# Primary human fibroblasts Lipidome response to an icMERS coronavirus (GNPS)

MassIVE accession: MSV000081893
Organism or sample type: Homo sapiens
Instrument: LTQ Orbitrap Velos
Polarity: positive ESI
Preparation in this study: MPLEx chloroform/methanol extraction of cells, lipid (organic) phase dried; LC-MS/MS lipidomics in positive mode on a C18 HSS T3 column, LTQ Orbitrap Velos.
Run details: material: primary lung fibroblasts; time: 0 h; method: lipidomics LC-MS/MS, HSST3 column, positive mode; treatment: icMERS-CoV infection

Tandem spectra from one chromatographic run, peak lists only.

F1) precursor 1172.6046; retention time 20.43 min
       m/z      Abund
---------------------
 1126.9010        100
 1143.2521         92
 1114.8658         85
 1061.6774         83
 1154.9178         83
 1136.8966         82
 1077.8866         81
 1112.6783         67
  858.5790         56
 1086.0076         53
  957.0951         53
 1070.6858         51
  493.4001         47
 1063.8221         47
 1109.0690         45
  922.4196         43
  832.4009         41
  987.8021         41
 1052.8221         40
 1023.4808         37
  696.6705         36
  890.7281         36
  812.4360         35
 1082.6733         34
  975.4026         33
 1095.2288         32
 1021.7373         32
 1062.6321         31

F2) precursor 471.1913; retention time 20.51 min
       m/z      Abund
---------------------
  453.3890        100
  456.2744         72
  454.3589         44
  455.2549         33
  452.4632         31
  457.3731         17
  412.4015         13
  413.4555         12
  415.3606         11
  435.3904         11
  385.1767         10
  411.3699          9
  425.3688          9
  427.4977          9
  383.3425          8
  439.3848          8
  397.4032          7
  366.2967          6
  426.3985          6
  384.2320          6
  359.3280          6
  341.3229          5
  339.2027          5
  414.3074          5
  462.3147          5
  149.0181          4
  243.0942          4
  443.3267          4

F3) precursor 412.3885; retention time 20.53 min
       m/z      Abund
---------------------
  395.4041        100
  394.3813         56
  348.3361         34
  269.1796         26
  352.3934         21
  349.4341         10
  305.1813          9
  393.4706          8
  377.4532          7
  370.2271          6
  376.7779          6
  290.3267          6
  314.3441          6
  353.4236          5
  300.3147          5
  298.3440          5
  354.2107          4
  308.3347          4
   87.1171          4
  367.3254          4
  255.2665          3
  324.3657          3
  355.3846          3
  289.2937          3
  309.2979          2
  243.2241          2
  281.9158          2
  283.1881          2

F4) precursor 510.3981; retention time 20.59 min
       m/z      Abund
---------------------
  493.4212        100
  255.2397         14
  492.4279         13
  184.0972          3

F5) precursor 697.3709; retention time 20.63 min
       m/z      Abund
---------------------
  639.3943        100
  679.5637         18
  680.5330         13
  255.2087          9
  678.7464          4
  256.2033          4
  637.4998          4
  599.6261          3
  688.7402          3
  638.5059          2

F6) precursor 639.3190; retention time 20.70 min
       m/z      Abund
---------------------
  611.4036        100
  583.3469         18
  369.2329          9
  621.4301          5
  433.2063          4
  612.1254          4
  527.2709          2

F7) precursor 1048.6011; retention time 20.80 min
       m/z      Abund
---------------------
  887.5404        100
  701.4260         97
  971.6317         91
  771.4897         87
  501.3061         84
  585.4257         80
  385.2653         71
  785.5328         67
  571.3885         42
  687.3895         30
  301.1587         28
  315.1838         22
  515.3373         20
  829.6049         14
  899.5360         14
  913.6989         13
  371.1952          8
 1031.7990          7
  399.3051          7
  441.3704          7
  815.5287          6
 1031.1554          6
  772.1974          6
  487.2930          6
  387.1807          5
  587.4150          5
  839.8625          5
  255.1500          5

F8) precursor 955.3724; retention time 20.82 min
       m/z      Abund
---------------------
  937.6263        100
  938.7712         82
  695.2843         49
  307.3309         39
  696.3105         31
  308.2467         10
  746.3014         10
  651.3680          9
  668.3748          9
  927.5745          9
  897.7090          8
  697.4971          5
  823.7734          5
  847.0273          5
  653.3350          5
  923.7532          5
  652.3407          5
  895.3300          4
  917.2203          4
  919.7682          4
  875.9943          4
  922.9009          4
  909.5647          4
  849.6456          4
  857.6613          4
  701.4426          4
  788.3613          3
  853.4515          3

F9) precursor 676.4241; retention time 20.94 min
       m/z      Abund
---------------------
  487.3256        100
  599.4435         78
  213.1422         77
  413.3278         67
  301.1722         53
  399.3123         35
  659.5179         21
  658.6589          6
  213.7941          3
  429.2398          3
  541.3784          3
  598.8121          3
  600.2604          2

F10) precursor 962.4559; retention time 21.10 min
       m/z      Abund
---------------------
  945.5057        100
  795.4366         59
  759.5197         24
  927.5605         20
  511.3035         16
  227.0688         15
  475.2991         12
  741.4840         12
  641.3462         12
  569.3762         11
  833.4827          9
  325.1635          8
  419.2300          7
  609.3700          6
  327.2626          6
  567.3514          5
  661.4541          5
  643.3600          3
  851.5790          3
  821.4928          3
  915.4857          3
  877.5583          2
  551.4199          2
  701.5061          2
  285.2094          2
  703.4722          2
  944.0718          2

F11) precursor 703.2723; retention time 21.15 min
       m/z      Abund
---------------------
  617.2811        100
  383.1537         21
  469.2509         15
  235.1019         14
  199.0775         10
  531.2108          8
  703.2647          6
  685.4337          5
  433.2189          5
  617.9964          4
  149.0137          4
  451.2320          4
  537.3359          2

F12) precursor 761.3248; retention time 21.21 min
       m/z      Abund
---------------------
  184.0728        100
  283.2625         13
  133.0854         10
  185.0764          7
  284.2658          4
  124.9992          3
  149.0442          2

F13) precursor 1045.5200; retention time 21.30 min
       m/z      Abund
---------------------
  409.1836        100
  408.1801         87
  394.1599         67
  393.1566         58
  410.1862         31
  395.1634         18
  668.2651          5
  754.2937          4
  725.2576          4
  963.8957          4
  378.1329          4
  529.5956          4
  155.0130          4
  224.8401          3
 1014.6976          3
  295.1968          3
  170.8714          3
 1014.8370          3
  230.9648          3

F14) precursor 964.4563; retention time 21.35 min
       m/z      Abund
---------------------
  947.5879        100
  797.4639         74
  929.5469         34
  759.4990         26
  229.0829         18
  569.3447         17
  513.3290         15
  761.4713         14
  946.9253         14
  796.5356         13
  643.3533         13
  741.4806         13
  475.2721         11
  835.4803         10
  325.2075          8
  327.1818          8
  419.2699          7
  609.3682          6
  743.6001          6
  663.4021          6
  760.5946          5
  227.0446          5
  823.5151          5
  611.4252          5
  571.3970          4
  853.3521          4
  511.2827          4
  476.3527          3

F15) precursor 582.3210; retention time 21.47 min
       m/z      Abund
---------------------
  564.5297        100
  565.4879         57
  563.6274         30
  255.2188         25
  281.3424          9
  523.4171          9
  382.4534          9
  524.4324          8
  522.3701          8
  282.2726          8
  547.5003          7
  545.4789          7
  573.1451          6
  550.5292          5
  166.1671          5
  298.2451          5
  497.4096          5
  546.5094          5
  574.0508          5
  439.4890          5
  505.3971          5

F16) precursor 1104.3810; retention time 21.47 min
       m/z      Abund
---------------------
  149.0228        100
  193.0488         44
  341.0641         25
  359.0765         19
  401.1227         18
  217.0858         14
  199.0747         13
  235.0951         10
  297.0383         10
  385.0876          9
  497.8873          7
  121.0279          7
  554.8667          6
  594.6123          6
  362.1149          6
  106.8742          6
 1057.0469          6
  147.9321          6
  146.8557          5
  773.1036          5
  828.6630          5
  762.2671          5
  247.2271          5
  429.2888          5
  181.1346          5
   99.1280          5
  281.0288          5
  141.8775          5

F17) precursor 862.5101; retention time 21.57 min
       m/z      Abund
---------------------
  599.4318        100
  673.3892         99
  487.3117         85
  785.5214         69
  399.2968         46
  213.0955         44
  585.4199         33
  413.2899         33
  301.1302         29
  287.1283         14
  727.5577         12
  615.3585         11
  845.6079          6
  594.4772          6
  844.8967          6
  309.2227          4
  593.4626          4
  677.6040          3
  600.2932          3
  713.5387          2
  786.5131          2
  674.2195          2
  241.1142          2

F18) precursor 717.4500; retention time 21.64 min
       m/z      Abund
---------------------
  699.6122        100
  700.5787         73
  503.3478         14
  698.9479          9
  283.2324          9
  708.3824          8
  504.3545          6
  285.2492          4
  284.2440          3
  309.3047          3
  329.2646          3
  353.2173          2
  659.5769          2
  709.1459          2
  701.3871          2
  656.7872          2
  286.3461          2
  681.6218          2
  611.5882          2

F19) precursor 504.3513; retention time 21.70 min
       m/z      Abund
---------------------
  487.3575        100
  227.1454         82
  315.1720         43
  427.3316         37
  115.0555         13
  485.5838          6
  227.8168          5
  469.4059          2
  445.2959          2

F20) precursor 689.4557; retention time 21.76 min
       m/z      Abund
---------------------
  671.5853        100
  672.6051         42
  670.5361         22
  504.4720         16
  503.5194         16
  629.5372         14
  631.5714         11
  432.2435         10
  654.5132          9
  577.6042          9
  657.5849          9
  613.4876          9
  630.5638          9
  615.7152          8
  662.0536          8
  653.3323          8
  591.7313          8
  645.6614          7
  585.7298          6
  563.6068          6
  433.1809          5
  431.3519          5
  573.7011          5
  597.3849          5
  659.7802          5
  533.4263          5
  515.4319          5
  603.6761          5

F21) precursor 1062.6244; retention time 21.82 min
       m/z      Abund
---------------------
 1045.7164        100
  901.5687         66
  701.4562         59
  283.2495         39
  785.5355         34
  985.7241         33
  501.3229         33
  599.4752         31
  399.2957         29
  799.6227         22
  585.4591         18
  301.1737         14
  315.2017         10
  641.4360          7
  913.6947          6
  515.3721          6
  829.6304          6
  385.2852          5
  927.7468          5
  587.4697          4
  387.3062          4
  727.5804          4
  455.4487          3
  715.5264          3
  401.3060          3
  763.5176          3
  255.1604          3
  327.2955          3

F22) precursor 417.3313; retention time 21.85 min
       m/z      Abund
---------------------
  354.3586        100
  305.1482         26
  336.3258         14
  399.3560         10
  297.3694          4
  361.1826          4
  355.2055          3
  287.1303          3

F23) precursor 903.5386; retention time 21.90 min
       m/z      Abund
---------------------
  885.7417        100
  886.7211         63
  845.6232         41
  871.7345         38
  785.3042         34
  867.5259         31
  691.3182         23
  816.6348         19
  868.7590         19
  718.8395         17
  876.7322         15
  813.8242         15
  819.5707         15
  857.8749         14
  843.7178         13
  842.5192         13
  296.2945         13
  811.6578         13
  692.3787         12
  803.4821         12
  840.6667         11
  507.3785         11
  854.3909         11
  747.4669         11
  553.4985         11
  863.6952         11
  657.5209         10
  624.9575         10

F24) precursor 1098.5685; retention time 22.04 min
       m/z      Abund
---------------------
  703.4265        100
  987.5697         80
  569.4183         13
  853.4707          9
  419.3752          8
  947.4048          6
 1080.8303          5
 1081.7389          4
  813.5214          3
 1067.0864          3
  609.3312          2

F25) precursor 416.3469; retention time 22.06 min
       m/z      Abund
---------------------
  119.0850        100
  116.0525         80
  345.9755         76
  398.3126         72
  156.1377         58
   95.0855         54
  123.1168         53
  128.1067         50
  149.0589         47
  120.0886         46
  172.1158         46
  137.0967         42
  283.2635         41
  109.0657         40
  157.1422         34
  328.2222         33
   98.0723         33
  358.4356         32
  381.6558         28
  106.8678         25

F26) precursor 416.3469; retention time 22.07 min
       m/z      Abund
---------------------
  399.3043        100
  398.4089         79
  353.3495         48
  304.9923         32
  397.4843         24
  381.3124         19
  370.4228         14
  229.2619         14
  384.3961         13
  356.3311         12
  358.3781         12
  209.2588         11
  339.3794         10
  359.3355         10
  210.2582         10
  361.3328          9
  326.9822          9
  357.3094          8
  283.3181          7
  199.1969          7
  200.2517          6
  287.1789          6
  177.1942          6
  305.9470          6
  369.3138          6
  289.2752          6
  303.2579          6
  335.3226          6

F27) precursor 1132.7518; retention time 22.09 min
       m/z      Abund
---------------------
  309.2773        100
  227.1995         35
  171.1372         30
  199.1680         10
   99.0437          5
  133.0853          4
  111.0440          4
  155.0679          3
   97.1007          2

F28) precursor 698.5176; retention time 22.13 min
       m/z      Abund
---------------------
  645.5672        100
  351.2693         86
  627.5216         78
  681.5580         63
  369.2668         61
  295.2009         57
  277.1957         52
  535.4154         47
  663.5645         45
  533.4679         31
  553.4371         29
  515.4158         27
  517.4960         22
  259.1319         20
  680.6998         16
  333.2577         13
  241.1170         12
  561.4932         11
  507.4220         10
  489.4051         10
  543.4043          9
  609.5349          9
  649.5700          8
  666.5471          8
  664.5804          7
  640.5457          7
  491.3934          6
  227.0814          6

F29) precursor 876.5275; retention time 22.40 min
       m/z      Abund
---------------------
  501.3037        100
  687.4392         99
  799.5574         96
  599.4381         88
  413.2988         84
  613.4290         76
  213.1295         46
  301.1456         41
  399.2882         20
  315.1377         16
  629.3956         12
  741.4989         10
  859.5892          8
  727.5337          7
  858.7595          5
  691.8066          3
  414.1122          3
  688.3595          3
  387.2007          3
  241.1290          3
  255.1251          3
  686.5436          3
  441.2968          2

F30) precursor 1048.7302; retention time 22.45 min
       m/z      Abund
---------------------
 1031.8071        100
  309.2523         62
  353.3099         10
  785.5789          7
 1030.8951          7
  859.5925          7
  441.3111          6
  673.4443          6
  309.9755          5
  599.4183          4
  971.6539          4
  723.5729          4
  335.3105          4
  987.8212          4
  485.4367          3
  397.3117          3
  473.2679          3
  529.3141          2
  659.3848          2
  399.2764          2
  413.2893          2
  573.3968          2
  287.1158          2
  487.2909          2
  585.4163          2
  617.5261          2

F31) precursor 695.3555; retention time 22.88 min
       m/z      Abund
---------------------
  307.2614        100
  308.2648         83
  184.0725         41
  133.0852         32
  526.1652         30
  209.1150         17
  661.3444         16
  155.8277         16
  334.8325         14
  136.0195         14
  573.3853         14
  476.3828         14
  241.1389         14
  659.0353         13
  160.9376         12
  134.9678         12

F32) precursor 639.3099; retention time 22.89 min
       m/z      Abund
---------------------
  583.2471        100
  527.1848         28
  582.2444         21
  526.1819         14
  394.0880          8
  395.0900          7
  393.0841          4
  471.1255          3
  338.0255          2
  337.0226          2

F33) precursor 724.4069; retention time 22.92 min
       m/z      Abund
---------------------
  706.6663        100
  707.6125         40
  705.5764         24
  714.9343         24
  715.7988         20
  689.5867         12
  692.5847         11
  661.4745         11
  666.6443         11
  561.3180         11
  291.1327         10
  690.6847         10
  664.5740          9
  445.0664          9
  329.7990          9
  675.6250          8
  677.5161          8
  647.5874          8
  590.6814          8
  535.3693          7
  233.2013          7
  637.4644          7
  688.8118          7
  665.6067          7
  262.3232          7
  663.5876          6
  648.4521          6
  674.4731          6

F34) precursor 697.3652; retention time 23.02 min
       m/z      Abund
---------------------
  581.2404        100
  637.3035         27
  525.1779         23
  309.2782         12
  659.2877         11
  310.2810         10
  187.0962         10
  582.2476         10
  241.2153          9
  201.1118          7
  393.0824          6
  376.2593          6
  111.0432          5
  133.0854          4
  184.0727          4
  526.1765          4
  256.0668          3
  617.0886          3
  638.3046          3
  135.1165          3
  341.1409          3
  663.3867          3
  123.1171          3
  335.2664          3
  406.6994          3
  292.1960          3
  432.6798          2
  402.8503          2

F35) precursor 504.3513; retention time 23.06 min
       m/z      Abund
---------------------
  241.2110        100
  487.2478         33
  287.1793         23
  427.3924         16
  241.8434         10

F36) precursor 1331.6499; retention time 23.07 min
       m/z      Abund
---------------------
 1313.8854        100
 1190.5575         97
 1300.8363         72
 1231.9772         67
 1258.1571         60
 1002.8934         60
 1314.8064         59
 1278.8696         56
 1175.8219         49
  926.7025         40
 1161.5514         38
 1196.0560         34
 1137.9283         30
  297.2934         26
 1270.1492         24
 1069.1428         24
 1217.7855         23
 1326.4969         23
  695.5196         22
  834.7544         22
 1048.8524         21
  882.6227         20
 1204.4679         18
  535.2565         16
 1050.8589         13
  567.2858          7

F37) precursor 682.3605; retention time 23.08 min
       m/z      Abund
---------------------
  581.2405        100
  525.1787         53
  393.0847         30
  337.0225         19
  469.1158         10
  637.3023          8
  441.2081          7
  295.2618          6
  241.2155          5
  147.1163          4
  239.0460          3
  149.0230          3
  295.1094          2

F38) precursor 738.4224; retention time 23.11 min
       m/z      Abund
---------------------
  721.6581        100
  307.2607         41
  283.3318         21
  720.7659         19
  284.3141         13
  637.4041         11
  706.6331          5
  720.0140          5
  703.5898          4
  702.2211          4
  708.6028          3
  675.7197          3
  678.5325          3
  415.3046          3
  681.3177          3
  640.5934          3
  680.6240          2
  662.5542          2
  697.0134          2
  694.5768          2
  599.5039          2
  553.5762          2
  677.4231          2
  682.3434          2
  335.2794          2
  722.6958          2

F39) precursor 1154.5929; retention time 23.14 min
       m/z      Abund
---------------------
 1137.7407        100
 1119.7441         32
 1043.6686         20
 1136.7898         16
  759.5620         16
  703.5151         15
 1003.5807         14
  987.7454         13
 1025.5735         10
  609.5209          9
  419.3763          7
  611.6118          5
  980.7432          5
  739.5876          4
  741.5698          4
  285.2714          4
  836.1492          4
  893.6587          4
 1118.5165          4
  891.3577          4
  853.7585          3
 1111.2360          3
  327.3028          3
  872.6964          3
  615.4852          3
  907.6223          3
  778.7367          3
  717.4333          3

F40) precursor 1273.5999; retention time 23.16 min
       m/z      Abund
---------------------
  637.3617        100
  581.3162         36
  525.2233         16
 1256.9587         14
  638.2049          4
 1256.0175          4
  469.2690          3

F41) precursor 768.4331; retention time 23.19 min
       m/z      Abund
---------------------
  750.6399        100
  751.5804         89
  733.6031         36
  627.6200         33
  710.6061         24
  736.4841         15
  732.7025         12
  709.6136         11
  741.7051         11
  708.6331         11
  690.5542         10
  385.2991         10
  728.0027         10
  694.8169         10
  655.9530         10
  715.5367         10
  659.3766          9
  566.5399          8
  297.2769          7
  450.2762          7
  410.3816          7
  484.5724          7
  707.4987          6
  467.5382          6
  283.3377          6
  744.2036          6
  687.5687          6
  620.4869          6

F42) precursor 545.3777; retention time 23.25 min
       m/z      Abund
---------------------
  528.5209        100
  527.4772         59
  307.3244         36
  510.5646         31
  486.4550         19
  509.5806         12
  210.2275         11
  526.5569         11
  513.5167         10
  511.6179          8
  485.3138          8
  227.2391          6
  499.5345          5
  503.3881          5
  536.7056          5
  419.3825          5
  500.4849          4
  517.2337          4
  489.3911          4
  283.2641          3
  418.3728          3
  317.3954          3
  311.2113          3
  529.5024          3
  384.4569          3
  238.3026          3
  473.5187          3
  442.7731          2

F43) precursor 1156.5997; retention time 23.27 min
       m/z      Abund
---------------------
 1139.6908        100
  989.5297         20
 1045.5927         17
 1121.7959         12
  838.6365          9
  895.6117          8
  835.5911          7
  419.3986          6
 1027.6741          6
  760.4993          5
  761.6208          4
  705.3837          4
  703.4026          4
  987.6908          4
  872.8528          3
 1026.6494          3
 1121.1143          3
  570.9738          3
  420.4036          3
 1110.0106          2
  837.6681          2
  771.1886          2
 1062.7872          2
 1097.3806          2
  971.7280          2
  715.4963          2
 1101.4640          2
  743.6079          2

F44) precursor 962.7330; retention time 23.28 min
       m/z      Abund
---------------------
  945.7876        100
  945.0309         26
  231.1251         23
  289.3301         12
  309.3375         10
  347.2664          8
  291.1345          8
  233.2203          7
  927.6604          7
  349.2632          7
  407.3106          7
  944.2792          7
  465.4836          6
  523.3952          6
  405.3859          6
  310.3222          6
  541.4854          4
  425.4612          4
  247.2648          3
  463.5597          3
  715.5703          3
  521.4611          3
  311.3182          3
  581.3224          3
  599.6106          3
  902.6123          3
  773.6521          2
  657.5853          2

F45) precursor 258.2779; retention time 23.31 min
       m/z      Abund
---------------------
  241.3059        100
  223.2177         20
  198.0654         18
  216.1716         17
  213.1883         11
  223.9550         10
  222.2308          8
  212.1388          7
  167.1225          4
  174.0280          4
  163.1712          3
  149.1972          3
  181.0399          3
  160.1100          3
  187.1742          3
  146.1503          3
  112.1281          3
  155.8639          2

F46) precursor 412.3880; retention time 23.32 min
       m/z      Abund
---------------------
  376.3433        100
  394.3555         37
  239.0280         36
  395.3344         32
  141.0189         29
  227.0554         24
  159.0474         21
  393.2993         17
  354.3699         13
  221.0837         10
  331.0426          8
  377.2701          7
  283.2467          7
  339.3142          6
  257.1001          6
  211.0495          5
  319.0745          5
  369.2062          5
  355.3481          5
  383.2415          5
  309.2730          5
  370.3442          4
  352.2814          4
  367.3872          4
  356.3270          4
  353.3147          3
  185.0198          3
  375.3041          3

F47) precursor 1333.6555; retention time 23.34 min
       m/z      Abund
---------------------
 1315.1987        100
 1269.8033         98
 1316.0583         88
 1278.4713         87
 1247.0300         86
  907.6960         79
 1248.9478         69
 1289.5364         54
  949.7080         54
 1158.7936         52
  502.8372         50
 1219.7172         49
 1221.5665         48
  695.2495         42
  591.7012         41
 1226.3004         39
 1301.2173         39
  901.1116         39
 1294.4612         37
 1227.5060         35
 1285.9161         30
  797.4556         26
  628.5168         26
 1003.2656         20
 1033.6300         19
  632.3689         17

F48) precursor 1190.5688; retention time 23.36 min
       m/z      Abund
---------------------
 1173.6429        100
  309.3288         19
 1079.6631         12
  973.7542          9
  773.6414          8
  703.4730          8
 1172.8655          7
 1027.6652          7
 1087.3248          6
 1155.7821          6
  795.5924          5
  841.8074          5
  987.5317          4
  962.5969          4
  827.6112          3
 1155.0901          3
  441.4233          3
  641.8567          3
 1029.6257          3
  901.7443          2
 1084.6028          2
  829.5834          2
  643.5802          2
 1158.9059          2
  850.3872          2

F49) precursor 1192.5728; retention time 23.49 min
       m/z      Abund
---------------------
 1175.4702        100
 1081.6681         44
 1157.7251         37
  703.5253         23
  705.5262         19
  797.6329         16
  987.6270         16
 1045.9633         14
  828.7130         14
 1161.0619         13
 1086.6995         11
  975.7800         11
 1080.4573         10
  588.1449          9
  950.8430          9
 1050.8130          9
  677.7760          8
  420.1655          8
  442.4568          8
  932.7444          8
  774.5325          7
 1077.8885          7
 1164.2274          7
 1134.9940          7
 1178.5955          7
  796.7180          7
  500.2591          6
  968.0581          6

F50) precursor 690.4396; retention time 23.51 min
       m/z      Abund
---------------------
  473.2717        100
  241.2036         81
  427.3448         61
  613.4236         56
  287.1347         33
  555.3965          6
  673.4750          5
  473.9910          4
  672.6993          3
  428.1039          2
  614.1833          2
  242.0560          2

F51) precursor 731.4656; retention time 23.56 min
       m/z      Abund
---------------------
  713.7285        100
  722.3654         83
  714.6615         36
  227.2333         25
  723.1829         24
  255.2846         22
  184.0631         21
  199.1601         20
  712.7004         15
  673.5052         11
  671.5646          9
  256.2462          9
  699.6840          7
  672.6044          7
  228.2590          6
  171.1370          6
  636.2957          5
  670.5188          5
  609.7026          5
  655.6434          5
  704.7942          5
  695.6270          4
  503.4898          4
  679.1877          4
  627.5840          4
  353.3866          4
  611.8389          4
  618.7991          4
